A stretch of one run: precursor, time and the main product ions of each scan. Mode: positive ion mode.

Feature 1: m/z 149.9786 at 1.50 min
77.0382 | 11 / 78.0093 | 7 / 85.9406 | 9 / 95.0841 | 6 / 105.0332 | 100 / 106.0394 | 21 / 109.9950 | 7 / 120.9483 | 7 / 147.0844 | 15 / 149.9781 | 82

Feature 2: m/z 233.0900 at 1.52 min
105.0330 | 100 / 176.9417 | 18 / 179.0006 | 45 / 197.0133 | 20 / 209.0596 | 48 / 214.9180 | 17 / 215.0227 | 26 / 218.0722 | 78 / 219.0666 | 19 / 227.0744 | 20

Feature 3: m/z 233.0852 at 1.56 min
105.0027 | 40 / 105.0292 | 62 / 150.1335 | 48 / 163.0753 | 95 / 168.9367 | 46 / 178.9996 | 38 / 209.0647 | 80 / 211.0512 | 49 / 215.0265 | 100 / 231.0113 | 38

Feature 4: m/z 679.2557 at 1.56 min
207.9538 | 2 / 337.1040 | 50 / 337.2787 | 2 / 338.1071 | 13 / 347.3895 | 2 / 365.1363 | 100 / 366.1385 | 16 / 368.1487 | 2 / 397.0638 | 2 / 496.5041 | 2

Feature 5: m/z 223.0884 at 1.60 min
119.0048 | 72 / 145.0215 | 74 / 150.1244 | 59 / 159.0748 | 59 / 160.9678 | 67 / 176.1375 | 92 / 189.0895 | 100 / 194.9587 | 62 / 195.0187 | 77 / 198.1337 | 69

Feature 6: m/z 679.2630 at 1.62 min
233.0750 | 2 / 332.0590 | 2 / 337.1053 | 47 / 338.1073 | 10 / 339.1009 | 3 / 340.0110 | 2 / 365.0899 | 6 / 365.1364 | 100 / 366.1370 | 25 / 367.1125 | 2

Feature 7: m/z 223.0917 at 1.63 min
84.9610 | 7 / 115.9661 | 7 / 136.1012 | 7 / 149.1042 | 5 / 189.0074 | 13 / 198.9573 | 5 / 206.1198 | 7 / 217.0145 | 6 / 218.0757 | 9 / 223.0955 | 100

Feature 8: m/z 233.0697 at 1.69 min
105.0329 | 100 / 134.0694 | 22 / 179.0008 | 32 / 185.0991 | 25 / 191.0340 | 19 / 197.0140 | 58 / 209.0649 | 25 / 211.0067 | 17 / 216.0264 | 22 / 217.1025 | 16

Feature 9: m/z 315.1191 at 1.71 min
77.0409 | 1 / 105.0338 | 12 / 149.0593 | 100 / 150.0633 | 10

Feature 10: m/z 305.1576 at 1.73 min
130.0673 | 9 / 138.8515 | 7 / 158.0812 | 6 / 169.0883 | 8 / 191.0316 | 14 / 247.1092 | 6 / 283.0232 | 12 / 287.1361 | 8 / 303.1402 | 9 / 305.1596 | 100

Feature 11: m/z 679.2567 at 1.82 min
200.9971 | 3 / 337.1047 | 52 / 338.1063 | 10 / 365.1357 | 100 / 366.0731 | 2 / 366.1416 | 21 / 367.1378 | 4 / 394.8787 | 2 / 434.0913 | 3 / 575.0926 | 2

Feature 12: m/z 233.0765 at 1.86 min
105.0349 | 10 / 110.9662 | 5 / 143.0634 | 6 / 155.0818 | 9 / 189.0195 | 6 / 192.0542 | 5 / 209.7728 | 7 / 211.0632 | 11 / 215.0253 | 7 / 233.0774 | 100

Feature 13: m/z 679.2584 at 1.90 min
283.0423 | 2 / 337.1058 | 45 / 337.2788 | 2 / 338.1093 | 16 / 339.1106 | 2 / 365.0276 | 2 / 365.1365 | 100 / 366.1390 | 26 / 367.1424 | 3 / 469.1180 | 2

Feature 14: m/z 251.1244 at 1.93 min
135.0835 | 6 / 185.0302 | 7 / 188.0514 | 7 / 196.1132 | 6 / 206.1215 | 7 / 214.0000 | 6 / 223.0551 | 6 / 239.0623 | 8 / 248.0042 | 8 / 251.1232 | 100

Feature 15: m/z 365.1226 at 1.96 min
88.0743 | 21 / 114.0596 | 23 / 152.0536 | 23 / 243.0939 | 33 / 262.0881 | 34 / 268.2057 | 27 / 289.1155 | 22 / 301.0440 | 28 / 347.1653 | 100 / 348.1227 | 22

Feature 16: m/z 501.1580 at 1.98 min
181.0917 | 8 / 262.7723 | 9 / 283.1518 | 9 / 318.9727 | 8 / 338.1111 | 9 / 341.1742 | 8 / 385.3245 | 11 / 404.0783 | 8 / 451.5086 | 9 / 501.1638 | 100

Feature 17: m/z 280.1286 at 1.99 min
105.0335 | 10 / 110.0613 | 8 / 149.0663 | 9 / 150.0547 | 13 / 154.0841 | 13 / 165.0635 | 23 / 237.1490 | 11 / 268.0700 | 18 / 278.2016 | 11 / 280.1279 | 100

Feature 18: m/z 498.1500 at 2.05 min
133.0471 | 9 / 153.0528 | 17 / 185.0806 | 100 / 186.0829 | 11 / 209.0831 | 11 / 237.0290 | 9 / 281.1004 | 10 / 337.0994 | 10 / 347.1357 | 11 / 498.1483 | 58

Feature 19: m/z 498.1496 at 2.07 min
115.0405 | 8 / 153.0516 | 14 / 154.0587 | 10 / 170.0585 | 8 / 185.0807 | 100 / 186.0856 | 11 / 209.0792 | 12 / 227.0902 | 14 / 281.1029 | 8 / 498.1492 | 41

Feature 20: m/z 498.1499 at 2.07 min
115.0387 | 9 / 133.0510 | 13 / 153.0567 | 22 / 185.0811 | 100 / 186.0849 | 9 / 187.0858 | 8 / 227.0891 | 19 / 281.0999 | 13 / 317.1290 | 9 / 498.1501 | 47

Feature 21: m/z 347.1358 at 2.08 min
125.0594 | 14 / 140.0509 | 4 / 153.0551 | 28 / 154.0611 | 12 / 185.0800 | 100 / 194.0820 | 5 / 198.0697 | 5 / 211.0753 | 5 / 259.0580 | 4 / 283.0939 | 5

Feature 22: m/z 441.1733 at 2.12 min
109.1054 | 7 / 176.1084 | 6 / 180.0763 | 6 / 233.0781 | 15 / 267.0643 | 7 / 337.1011 | 11 / 352.1253 | 7 / 367.0434 | 7 / 389.1667 | 7 / 441.1752 | 100

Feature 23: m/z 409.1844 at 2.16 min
98.9748 | 42 / 130.0878 | 43 / 176.0913 | 58 / 177.0351 | 45 / 194.0526 | 48 / 240.1055 | 49 / 258.1805 | 48 / 358.6901 | 45 / 391.1910 | 100 / 392.2001 | 58

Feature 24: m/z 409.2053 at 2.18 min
190.1463 | 36 / 209.0914 | 52 / 253.0642 | 31 / 327.0091 | 36 / 343.1415 | 44 / 365.1524 | 39 / 391.1883 | 100 / 394.1455 | 35 / 403.1478 | 36 / 407.1810 | 52

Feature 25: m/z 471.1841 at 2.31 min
217.0372 | 7 / 234.0895 | 16 / 235.0930 | 7 / 259.0791 | 8 / 261.1092 | 7 / 337.1026 | 7 / 382.2004 | 7 / 429.2854 | 8 / 441.1696 | 8 / 471.1839 | 100

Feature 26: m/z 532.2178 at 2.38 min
265.0887 | 9 / 275.0825 | 7 / 297.1083 | 7 / 311.0959 | 7 / 342.1133 | 12 / 365.1346 | 8 / 473.1432 | 78 / 474.1518 | 25 / 475.1531 | 11 / 532.2167 | 100

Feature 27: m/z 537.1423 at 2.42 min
187.0064 | 14 / 205.0178 | 33 / 223.0272 | 87 / 241.0385 | 100 / 242.0417 | 9 / 259.0484 | 16 / 371.0803 | 73 / 372.0858 | 16 / 389.0888 | 71 / 390.0935 | 18

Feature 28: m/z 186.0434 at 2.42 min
97.9973 | 8 / 107.0481 | 24 / 121.0651 | 84 / 122.0648 | 7 / 127.1109 | 7 / 132.9956 | 7 / 149.0599 | 100 / 150.0695 | 12 / 168.1205 | 7 / 186.0435 | 26

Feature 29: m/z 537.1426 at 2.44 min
187.0077 | 12 / 205.0179 | 37 / 223.0279 | 55 / 241.0373 | 100 / 259.0506 | 18 / 337.1036 | 16 / 371.0793 | 87 / 372.0833 | 15 / 389.0925 | 97 / 390.0905 | 18

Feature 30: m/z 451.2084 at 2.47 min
149.0587 | 10 / 167.0705 | 10 / 233.0772 | 11 / 337.6713 | 11 / 347.1488 | 13 / 393.1920 | 10 / 421.1852 | 9 / 425.2556 | 8 / 445.3073 | 8 / 451.2120 | 100

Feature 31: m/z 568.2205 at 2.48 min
149.0600 | 18 / 225.0735 | 100 / 226.0815 | 17 / 251.1283 | 34 / 253.1417 | 41 / 283.1075 | 18 / 337.1068 | 21 / 338.1081 | 17 / 365.1329 | 18 / 568.2213 | 94

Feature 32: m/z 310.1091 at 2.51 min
133.0728 | 23 / 149.0556 | 11 / 207.0849 | 11 / 222.1008 | 11 / 237.0748 | 13 / 251.0574 | 12 / 266.0787 | 22 / 295.0836 | 100 / 308.1173 | 11 / 308.1542 | 18

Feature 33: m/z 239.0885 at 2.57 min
132.8555 | 9 / 139.1011 | 6 / 157.1030 | 6 / 163.0728 | 18 / 164.0688 | 12 / 180.0372 | 6 / 207.0671 | 6 / 217.0795 | 5 / 222.1012 | 11 / 239.0893 | 100

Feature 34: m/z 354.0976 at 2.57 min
210.0836 | 7 / 222.0935 | 5 / 236.0646 | 6 / 251.0898 | 5 / 278.0849 | 9 / 294.0739 | 19 / 295.0752 | 6 / 310.1129 | 5 / 320.1061 | 6 / 354.0992 | 100

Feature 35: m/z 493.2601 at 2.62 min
175.0393 | 36 / 185.0838 | 21 / 232.0961 | 25 / 249.0722 | 24 / 267.1570 | 21 / 351.0923 | 20 / 408.1467 | 100 / 409.1440 | 20 / 435.2198 | 26 / 493.2597 | 75

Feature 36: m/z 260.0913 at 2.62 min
120.9015 | 68 / 130.9990 | 84 / 132.0741 | 82 / 161.1309 | 71 / 164.0299 | 74 / 199.0364 | 68 / 222.0848 | 68 / 240.1841 | 82 / 257.1380 | 79 / 260.0931 | 100

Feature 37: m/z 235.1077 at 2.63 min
149.0667 | 8 / 161.1033 | 10 / 187.0327 | 9 / 189.1066 | 17 / 191.0824 | 28 / 199.1299 | 9 / 217.0968 | 27 / 224.0054 | 9 / 233.0796 | 9 / 235.1059 | 100

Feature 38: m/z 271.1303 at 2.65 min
189.0424 | 5 / 207.0515 | 4 / 215.0591 | 4 / 233.0668 | 9 / 249.0717 | 8 / 249.1200 | 9 / 251.0824 | 5 / 252.1422 | 5 / 253.2174 | 6 / 271.1294 | 100

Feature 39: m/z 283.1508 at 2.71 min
123.0412 | 47 / 124.0471 | 31 / 147.0766 | 12 / 193.1155 | 15 / 197.0130 | 26 / 216.9754 | 13 / 225.1083 | 13 / 233.1189 | 17 / 251.1270 | 41 / 283.1515 | 100

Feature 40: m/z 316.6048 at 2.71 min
105.0331 | 14 / 149.0253 | 2 / 149.0595 | 100 / 150.0630 | 19 / 167.0708 | 3 / 177.0567 | 2 / 249.1100 | 2 / 296.0881 | 2 / 305.0977 | 6 / 314.0989 | 4

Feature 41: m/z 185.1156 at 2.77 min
107.0877 | 7 / 121.0701 | 7 / 121.0988 | 5 / 125.0984 | 5 / 139.1095 | 5 / 149.0941 | 8 / 158.9729 | 6 / 161.9666 | 12 / 163.0802 | 6 / 185.1163 | 100

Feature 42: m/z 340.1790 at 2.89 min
105.0315 | 4 / 163.0742 | 13 / 181.0510 | 3 / 183.0835 | 3 / 193.1206 | 3 / 234.9800 | 3 / 337.6699 | 6 / 338.1072 | 57 / 338.1817 | 3 / 340.1792 | 100

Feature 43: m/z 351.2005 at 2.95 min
87.0426 | 12 / 89.0592 | 100 / 133.0847 | 73 / 144.0755 | 43 / 166.0893 | 57 / 177.1116 | 25 / 188.1042 | 29 / 210.1128 | 12 / 221.1406 | 17 / 349.1905 | 11

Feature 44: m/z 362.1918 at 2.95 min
89.0610 | 6 / 105.0342 | 4 / 133.0857 | 2 / 149.0648 | 2 / 163.0751 | 17 / 164.0789 | 4 / 166.0922 | 2 / 263.0798 | 3 / 360.1865 | 4 / 362.1931 | 100

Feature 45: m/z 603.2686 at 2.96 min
181.0473 | 8 / 227.0588 | 11 / 245.0686 | 36 / 246.0749 | 4 / 263.0804 | 53 / 264.0847 | 5 / 415.1650 | 100 / 416.1654 | 20 / 417.1699 | 4 / 433.1697 | 5

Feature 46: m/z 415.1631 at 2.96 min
123.0404 | 6 / 173.0614 | 7 / 189.0422 | 13 / 211.0898 | 9 / 227.0579 | 44 / 245.0679 | 63 / 246.0741 | 12 / 263.0778 | 54 / 397.1683 | 7 / 415.1622 | 100

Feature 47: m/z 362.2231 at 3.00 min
80.0556 | 23 / 89.0589 | 100 / 102.0677 | 36 / 124.0809 | 26 / 133.0855 | 71 / 146.0937 | 13 / 155.0991 | 31 / 163.0770 | 22 / 177.1113 | 48 / 199.1263 | 8

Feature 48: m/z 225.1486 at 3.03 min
111.0421 | 9 / 111.0813 | 11 / 123.0816 | 10 / 123.1171 | 10 / 147.1146 | 8 / 165.1294 | 13 / 207.1356 | 13 / 208.1401 | 9 / 209.1190 | 10 / 225.1467 | 100

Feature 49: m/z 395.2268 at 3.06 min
89.0598 | 100 / 124.0788 | 7 / 133.0854 | 67 / 144.0773 | 46 / 166.0898 | 42 / 177.1115 | 30 / 188.1039 | 32 / 210.1151 | 24 / 221.1392 | 16 / 395.2213 | 12

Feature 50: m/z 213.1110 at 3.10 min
105.0319 | 7 / 105.0692 | 5 / 123.0178 | 5 / 125.9827 | 7 / 143.0542 | 5 / 149.0621 | 11 / 150.0605 | 9 / 179.0125 | 6 / 195.1058 | 7 / 213.1089 | 100

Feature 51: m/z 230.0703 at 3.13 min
105.0334 | 62 / 149.0589 | 16 / 150.0625 | 16 / 163.0280 | 6 / 179.0011 | 13 / 197.0124 | 27 / 207.0544 | 6 / 215.0235 | 34 / 225.0659 | 6 / 230.0705 | 100

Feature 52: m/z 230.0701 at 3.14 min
105.0334 | 57 / 149.0591 | 16 / 150.0616 | 10 / 160.9906 | 8 / 179.0018 | 15 / 181.0401 | 8 / 197.0123 | 21 / 215.0221 | 35 / 225.0638 | 7 / 230.0699 | 100

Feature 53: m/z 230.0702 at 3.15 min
105.0334 | 67 / 149.0592 | 17 / 150.0624 | 11 / 179.0013 | 10 / 181.0385 | 9 / 197.0119 | 28 / 207.0549 | 7 / 215.0214 | 39 / 225.0664 | 7 / 230.0698 | 100

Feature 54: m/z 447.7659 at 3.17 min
89.0592 | 44 / 133.0846 | 44 / 177.1146 | 20 / 188.1039 | 22 / 221.1384 | 17 / 233.0778 | 83 / 234.0828 | 100 / 235.0834 | 58 / 436.7852 | 16 / 439.2541 | 25

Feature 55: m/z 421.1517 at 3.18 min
105.0340 | 17 / 149.0600 | 100 / 150.0618 | 8 / 211.0652 | 8 / 211.0953 | 52 / 212.0976 | 9 / 229.0753 | 17 / 233.0773 | 9 / 247.0836 | 17 / 421.1523 | 32

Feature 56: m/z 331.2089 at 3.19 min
105.0324 | 11 / 130.0651 | 7 / 149.0595 | 100 / 150.0612 | 9 / 226.1040 | 4 / 230.0725 | 11 / 257.1038 | 5 / 314.2693 | 4 / 329.1947 | 9 / 331.2087 | 81

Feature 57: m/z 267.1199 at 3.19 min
96.0936 | 3 / 152.0407 | 3 / 153.0473 | 3 / 163.0856 | 4 / 181.0393 | 6 / 194.0798 | 3 / 215.0238 | 4 / 244.1281 | 4 / 245.0404 | 4 / 267.1183 | 100

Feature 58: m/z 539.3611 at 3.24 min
181.0453 | 7 / 255.2144 | 9 / 285.0637 | 11 / 319.2440 | 8 / 337.0950 | 7 / 381.3301 | 6 / 398.3438 | 32 / 416.3459 | 11 / 500.3110 | 7 / 539.3624 | 100

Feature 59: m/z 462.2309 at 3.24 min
133.0878 | 16 / 144.0778 | 8 / 231.1239 | 8 / 233.0803 | 24 / 234.0802 | 7 / 251.1556 | 12 / 252.1649 | 7 / 341.1128 | 8 / 341.2107 | 100 / 342.2166 | 26

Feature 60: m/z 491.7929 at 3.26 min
89.0608 | 33 / 133.0851 | 100 / 166.0870 | 60 / 177.1142 | 47 / 188.1035 | 37 / 210.1185 | 55 / 254.1433 | 29 / 285.0589 | 29 / 382.9792 | 29 / 483.2803 | 42

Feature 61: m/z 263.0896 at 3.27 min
174.0258 | 10 / 197.0108 | 15 / 198.0167 | 15 / 222.0697 | 13 / 231.0576 | 25 / 232.1338 | 14 / 243.1012 | 15 / 254.0894 | 10 / 261.1096 | 11 / 263.0866 | 100

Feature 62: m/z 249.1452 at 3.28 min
105.0337 | 8 / 149.1299 | 8 / 159.1152 | 8 / 161.0127 | 7 / 165.1214 | 7 / 172.0495 | 8 / 192.1064 | 7 / 209.0674 | 11 / 215.0191 | 10 / 249.1461 | 100

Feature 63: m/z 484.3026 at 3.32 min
85.0316 | 6 / 133.0696 | 12 / 156.0766 | 6 / 211.0724 | 7 / 215.0191 | 7 / 223.1313 | 7 / 294.0222 | 6 / 439.2872 | 7 / 481.3747 | 7 / 484.3016 | 100

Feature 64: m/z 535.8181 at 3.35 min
133.0855 | 66 / 144.0769 | 53 / 166.0941 | 56 / 177.1106 | 100 / 188.1011 | 42 / 265.0884 | 60 / 516.3075 | 43 / 527.3073 | 43 / 527.8301 | 77 / 534.2704 | 41

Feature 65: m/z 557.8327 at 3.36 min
87.0442 | 27 / 89.0611 | 34 / 133.0857 | 73 / 177.1111 | 44 / 188.1067 | 31 / 221.1385 | 26 / 232.1296 | 34 / 549.3217 | 63 / 549.8256 | 33 / 557.8327 | 100

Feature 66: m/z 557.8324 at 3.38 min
89.0592 | 45 / 133.0846 | 89 / 177.1166 | 36 / 254.1463 | 31 / 276.1572 | 38 / 277.0990 | 29 / 306.1034 | 28 / 549.3206 | 100 / 549.8311 | 32 / 557.8386 | 97

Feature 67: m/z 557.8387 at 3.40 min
89.0592 | 83 / 133.0850 | 100 / 146.0972 | 43 / 155.1015 | 44 / 177.1114 | 69 / 199.1248 | 65 / 221.1423 | 27 / 243.1587 | 38 / 549.3261 | 35 / 557.8381 | 26

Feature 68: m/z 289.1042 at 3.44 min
100.0830 | 8 / 178.0863 | 8 / 184.0724 | 9 / 199.1928 | 8 / 203.0890 | 9 / 228.1666 | 8 / 229.0651 | 10 / 231.0576 | 11 / 271.1566 | 14 / 289.1041 | 100

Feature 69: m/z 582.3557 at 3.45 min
89.0597 | 73 / 133.0854 | 100 / 144.0786 | 22 / 155.0997 | 27 / 177.1101 | 64 / 221.1375 | 34 / 267.1557 | 52 / 337.1040 | 42 / 579.3544 | 28 / 579.8234 | 44

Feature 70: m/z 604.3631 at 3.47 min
80.0561 | 27 / 89.0604 | 83 / 117.0893 | 22 / 133.0851 | 100 / 168.1062 | 21 / 177.1086 | 64 / 199.1258 | 20 / 289.1049 | 21 / 601.8624 | 20 / 602.3503 | 34

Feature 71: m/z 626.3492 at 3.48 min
133.0843 | 46 / 181.0485 | 14 / 209.1155 | 12 / 210.1195 | 11 / 335.1966 | 12 / 578.7709 | 12 / 615.8610 | 14 / 624.3114 | 12 / 624.3663 | 16 / 626.3450 | 100

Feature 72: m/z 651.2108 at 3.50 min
336.1239 | 4 / 337.0409 | 3 / 337.1046 | 100 / 338.1080 | 17 / 339.1097 | 2 / 412.3252 | 2 / 570.3121 | 2 / 648.3602 | 9 / 648.8670 | 16 / 649.3702 | 5

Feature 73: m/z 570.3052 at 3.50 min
149.0605 | 16 / 255.2108 | 15 / 337.1016 | 14 / 353.1787 | 26 / 394.3174 | 11 / 412.3222 | 34 / 463.2549 | 13 / 510.2860 | 24 / 552.2903 | 12 / 570.3089 | 100

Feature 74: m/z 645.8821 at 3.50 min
133.0855 | 39 / 144.0767 | 14 / 149.0599 | 25 / 177.1111 | 17 / 254.1441 | 19 / 276.1720 | 13 / 337.1042 | 100 / 338.1158 | 15 / 637.3608 | 26 / 645.8853 | 39

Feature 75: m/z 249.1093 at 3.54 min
89.0209 | 6 / 105.0154 | 5 / 140.9962 | 6 / 148.1203 | 4 / 155.0508 | 5 / 173.0924 | 6 / 189.0854 | 7 / 191.0977 | 4 / 207.0294 | 6 / 249.1124 | 100

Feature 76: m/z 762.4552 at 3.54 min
81.0361 | 2 / 119.0854 | 2 / 128.0716 | 4 / 421.1942 | 3 / 430.3322 | 100 / 431.3317 | 28 / 432.3332 | 4 / 436.2397 | 3 / 448.3405 | 19 / 449.3410 | 4

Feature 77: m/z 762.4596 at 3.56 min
365.1324 | 6 / 429.0581 | 5 / 429.9948 | 5 / 430.3323 | 100 / 431.3362 | 46 / 432.3501 | 5 / 445.2299 | 5 / 448.3437 | 36 / 449.3490 | 15 / 748.1913 | 6

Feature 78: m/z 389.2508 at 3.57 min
84.0459 | 3 / 109.0659 | 4 / 187.0879 | 3 / 198.0768 | 3 / 257.0837 | 10 / 258.0844 | 5 / 351.1251 | 2 / 371.2664 | 3 / 387.2329 | 5 / 389.2513 | 100

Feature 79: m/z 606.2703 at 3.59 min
149.0567 | 15 / 289.1346 | 16 / 337.0992 | 15 / 365.1336 | 30 / 448.2899 | 16 / 449.2804 | 14 / 501.2024 | 16 / 546.2430 | 25 / 604.3370 | 16 / 606.2720 | 100

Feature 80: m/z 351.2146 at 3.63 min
133.1065 | 3 / 152.0534 | 3 / 173.9742 | 4 / 198.0478 | 3 / 231.9968 | 5 / 249.1438 | 4 / 252.0928 | 3 / 349.1646 | 8 / 349.2000 | 25 / 351.2140 | 100

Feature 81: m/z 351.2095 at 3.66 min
163.0737 | 4 / 192.1015 | 5 / 193.1159 | 4 / 204.0662 | 4 / 289.1502 | 6 / 333.1985 | 5 / 335.1791 | 7 / 349.1674 | 8 / 349.1995 | 27 / 351.2147 | 100

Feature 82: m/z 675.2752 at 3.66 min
163.0761 | 12 / 259.1660 | 6 / 265.1311 | 6 / 335.1804 | 8 / 337.1058 | 59 / 347.0211 | 8 / 365.1364 | 100 / 377.2079 | 5 / 406.1570 | 6 / 657.1968 | 6

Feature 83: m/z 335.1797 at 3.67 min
150.0619 | 19 / 278.0800 | 55 / 279.0853 | 15 / 292.0968 | 63 / 304.0963 | 21 / 306.0768 | 45 / 320.0908 | 100 / 321.0950 | 82 / 322.1089 | 23 / 335.1840 | 78

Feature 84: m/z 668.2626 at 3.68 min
292.0989 | 15 / 320.0920 | 14 / 321.0980 | 18 / 336.1207 | 100 / 337.1269 | 28 / 345.1647 | 8 / 351.1354 | 9 / 365.1299 | 9 / 430.9572 | 6 / 668.2605 | 24

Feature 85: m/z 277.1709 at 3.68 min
91.0548 | 22 / 147.1154 | 15 / 148.0347 | 12 / 164.0666 | 12 / 185.1080 | 16 / 209.0701 | 13 / 236.0700 | 13 / 237.1206 | 15 / 251.0845 | 12 / 277.1678 | 100

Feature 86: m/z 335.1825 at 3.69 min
149.0595 | 45 / 150.0643 | 23 / 278.0803 | 63 / 292.0962 | 46 / 304.0967 | 25 / 306.0800 | 30 / 318.0751 | 23 / 320.0930 | 51 / 321.0995 | 88 / 335.1857 | 100

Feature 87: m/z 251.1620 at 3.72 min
131.0912 | 9 / 139.0988 | 7 / 159.0960 | 6 / 164.1483 | 8 / 173.0268 | 10 / 190.0759 | 7 / 201.0709 | 6 / 217.0308 | 6 / 233.1582 | 6 / 251.1599 | 100

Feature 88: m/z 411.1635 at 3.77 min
111.0751 | 6 / 149.0944 | 9 / 211.1325 | 6 / 231.0980 | 6 / 257.0424 | 5 / 291.1188 | 11 / 351.1394 | 10 / 409.2196 | 8 / 409.2502 | 5 / 411.1656 | 100

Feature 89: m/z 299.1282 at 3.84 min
81.0734 | 15 / 107.0470 | 58 / 108.0546 | 18 / 133.0637 | 100 / 145.0650 | 37 / 163.0755 | 17 / 263.1142 | 19 / 271.1469 | 15 / 281.1157 | 51 / 299.1239 | 52

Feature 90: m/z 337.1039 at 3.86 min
277.0990 | 1 / 278.0862 | 2 / 292.0961 | 4 / 293.1006 | 2 / 304.0955 | 2 / 306.0778 | 3 / 320.0895 | 5 / 321.0989 | 7 / 335.1944 | 2 / 337.1043 | 100

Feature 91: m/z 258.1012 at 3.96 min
105.0333 | 28 / 160.9914 | 13 / 163.0758 | 22 / 164.0792 | 26 / 179.0014 | 27 / 197.0122 | 31 / 197.0835 | 31 / 206.0886 | 13 / 215.0224 | 59 / 258.1020 | 100

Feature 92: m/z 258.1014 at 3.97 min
105.0338 | 24 / 160.9914 | 9 / 163.0745 | 20 / 164.0790 | 18 / 179.0011 | 18 / 197.0119 | 32 / 197.0830 | 24 / 206.0900 | 18 / 215.0215 | 49 / 258.1025 | 100

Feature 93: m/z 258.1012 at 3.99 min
105.0340 | 11 / 117.0904 | 7 / 163.0739 | 18 / 164.0800 | 15 / 179.0023 | 14 / 197.0122 | 16 / 197.0830 | 23 / 206.0879 | 14 / 215.0227 | 31 / 258.1015 | 100

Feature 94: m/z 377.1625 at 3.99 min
105.0327 | 4 / 145.0719 | 4 / 160.9913 | 5 / 179.0023 | 8 / 197.0108 | 9 / 206.0887 | 4 / 215.0233 | 10 / 258.1011 | 100 / 259.1006 | 6 / 313.0916 | 4

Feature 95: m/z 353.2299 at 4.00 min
81.0735 | 2 / 145.0518 | 3 / 159.1174 | 4 / 163.1534 | 3 / 197.0121 | 4 / 211.1980 | 3 / 258.1008 | 3 / 279.1667 | 3 / 351.0582 | 3 / 353.2301 | 100

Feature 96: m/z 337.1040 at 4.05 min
275.0914 | 1 / 278.0815 | 2 / 292.1002 | 2 / 301.2248 | 1 / 304.1001 | 2 / 306.0815 | 1 / 320.0910 | 3 / 321.0971 | 4 / 335.2194 | 2 / 337.1050 | 100

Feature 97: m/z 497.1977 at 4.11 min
175.1095 | 5 / 259.0949 | 24 / 260.0970 | 6 / 261.0633 | 4 / 261.1099 | 100 / 262.1133 | 9 / 377.1606 | 6 / 437.1764 | 9 / 495.2835 | 4 / 497.1988 | 43

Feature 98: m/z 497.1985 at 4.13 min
175.1072 | 3 / 233.0794 | 2 / 259.0949 | 100 / 260.0978 | 13 / 261.1085 | 64 / 262.1141 | 8 / 377.1591 | 8 / 437.1714 | 5 / 438.1833 | 3 / 497.1996 | 25

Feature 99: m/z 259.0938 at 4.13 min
255.1462 | 1 / 259.0933 | 100

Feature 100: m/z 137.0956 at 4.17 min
95.0525 | 7 / 109.0610 | 5 / 109.0788 | 7 / 109.1005 | 14 / 120.0858 | 7 / 137.0945 | 100

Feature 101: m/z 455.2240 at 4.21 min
137.1041 | 8 / 145.1056 | 7 / 177.0525 | 11 / 259.1659 | 12 / 261.1225 | 11 / 278.1331 | 9 / 334.1215 | 12 / 371.0767 | 7 / 453.2507 | 11 / 455.2283 | 100

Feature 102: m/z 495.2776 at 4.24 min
175.1112 | 18 / 215.1778 | 25 / 259.0930 | 13 / 261.1089 | 51 / 355.1817 | 22 / 377.1596 | 18 / 397.2838 | 26 / 398.3138 | 12 / 492.3635 | 13 / 495.2784 | 100

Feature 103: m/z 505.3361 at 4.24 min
191.1451 | 5 / 233.0801 | 5 / 233.1103 | 4 / 255.2095 | 5 / 273.2266 | 4 / 383.2934 | 5 / 430.3315 | 13 / 486.3709 | 5 / 503.2947 | 5 / 505.3380 | 100

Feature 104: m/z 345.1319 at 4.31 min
105.0341 | 29 / 106.0359 | 5 / 135.0457 | 5 / 149.0648 | 8 / 163.0753 | 100 / 164.0834 | 15 / 165.0789 | 6 / 179.0732 | 9 / 244.1093 | 5 / 345.1289 | 58

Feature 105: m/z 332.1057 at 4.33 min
105.0330 | 5 / 140.0133 | 40 / 145.0984 | 4 / 149.0591 | 100 / 150.0638 | 13 / 177.0300 | 27 / 276.0581 | 4 / 294.2176 | 10 / 312.2316 | 5 / 332.1068 | 76

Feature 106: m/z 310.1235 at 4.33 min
100.0210 | 22 / 116.0171 | 28 / 118.0330 | 22 / 166.9552 | 100 / 184.9652 | 8 / 223.0172 | 17 / 254.0605 | 13 / 273.1837 | 4 / 293.2115 | 9 / 310.1221 | 15

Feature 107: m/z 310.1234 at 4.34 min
100.0215 | 28 / 116.0168 | 39 / 118.0331 | 41 / 166.9555 | 100 / 223.0200 | 20 / 254.0604 | 19 / 275.2014 | 11 / 279.0846 | 12 / 293.2080 | 11 / 310.1266 | 17

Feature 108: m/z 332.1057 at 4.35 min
84.0908 | 5 / 105.0351 | 8 / 140.0140 | 42 / 149.0596 | 98 / 150.0632 | 17 / 177.0305 | 38 / 195.0400 | 7 / 276.0442 | 9 / 286.1387 | 4 / 332.1072 | 100

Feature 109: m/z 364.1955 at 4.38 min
119.0894 | 29 / 134.0151 | 25 / 233.0800 | 18 / 242.1864 | 18 / 246.0309 | 17 / 258.1062 | 20 / 345.2442 | 24 / 346.1797 | 45 / 362.2513 | 27 / 364.1922 | 100

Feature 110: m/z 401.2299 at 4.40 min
95.0512 | 11 / 139.0510 | 10 / 149.0218 | 14 / 218.1033 | 10 / 227.0814 | 12 / 313.1158 | 12 / 323.3792 | 11 / 399.1374 | 19 / 399.2249 | 16 / 401.2307 | 100

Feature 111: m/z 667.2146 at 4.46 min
337.1048 | 49 / 338.1075 | 10 / 339.1096 | 1 / 351.1167 | 1 / 351.2201 | 2 / 353.0098 | 1 / 353.0992 | 100 / 354.1008 | 19 / 355.1008 | 2 / 665.4104 | 1

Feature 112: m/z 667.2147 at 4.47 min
337.1050 | 47 / 338.1092 | 9 / 339.0952 | 2 / 353.0383 | 2 / 353.0988 | 100 / 353.2296 | 2 / 354.1043 | 26 / 355.1059 | 3 / 549.2462 | 2 / 665.3987 | 2

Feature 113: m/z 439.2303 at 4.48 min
99.0786 | 7 / 160.9927 | 7 / 183.1115 | 8 / 204.1772 | 9 / 233.0765 | 11 / 243.0936 | 9 / 315.1365 | 7 / 317.1490 | 7 / 437.2945 | 7 / 439.2301 | 100

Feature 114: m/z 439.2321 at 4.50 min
193.1277 | 8 / 201.1590 | 8 / 268.2130 | 14 / 278.7228 | 11 / 321.2359 | 10 / 334.1023 | 8 / 339.2303 | 14 / 437.2185 | 8 / 437.2967 | 44 / 439.2285 | 100

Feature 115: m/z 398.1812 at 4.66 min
137.0405 | 17 / 140.0518 | 25 / 186.0584 | 16 / 249.1711 | 17 / 277.1589 | 45 / 278.1613 | 30 / 293.1378 | 56 / 380.1690 | 95 / 381.1680 | 22 / 398.1826 | 100

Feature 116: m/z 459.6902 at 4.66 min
149.0620 | 19 / 278.0838 | 12 / 292.0965 | 36 / 297.1186 | 27 / 307.1176 | 14 / 320.0894 | 17 / 321.0988 | 34 / 336.1215 | 100 / 337.1267 | 21 / 347.1065 | 11

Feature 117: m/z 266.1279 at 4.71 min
89.0241 | 24 / 154.0028 | 54 / 163.0080 | 32 / 182.0339 | 55 / 191.0425 | 31 / 201.0458 | 27 / 210.0670 | 100 / 219.0578 | 62 / 237.0666 | 32 / 238.0989 | 39

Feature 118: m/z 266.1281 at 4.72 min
89.0250 | 27 / 140.0041 | 34 / 149.0097 | 37 / 154.0028 | 38 / 163.0059 | 71 / 182.0350 | 29 / 191.0361 | 30 / 210.0642 | 100 / 219.0531 | 30 / 238.1010 | 51

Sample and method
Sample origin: Homo sapiens
Instrument: maXis
Study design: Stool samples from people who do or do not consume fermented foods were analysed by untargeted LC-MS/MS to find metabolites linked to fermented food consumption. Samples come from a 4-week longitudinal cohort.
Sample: material: feces
Title: Danone fermentation study
MassIVE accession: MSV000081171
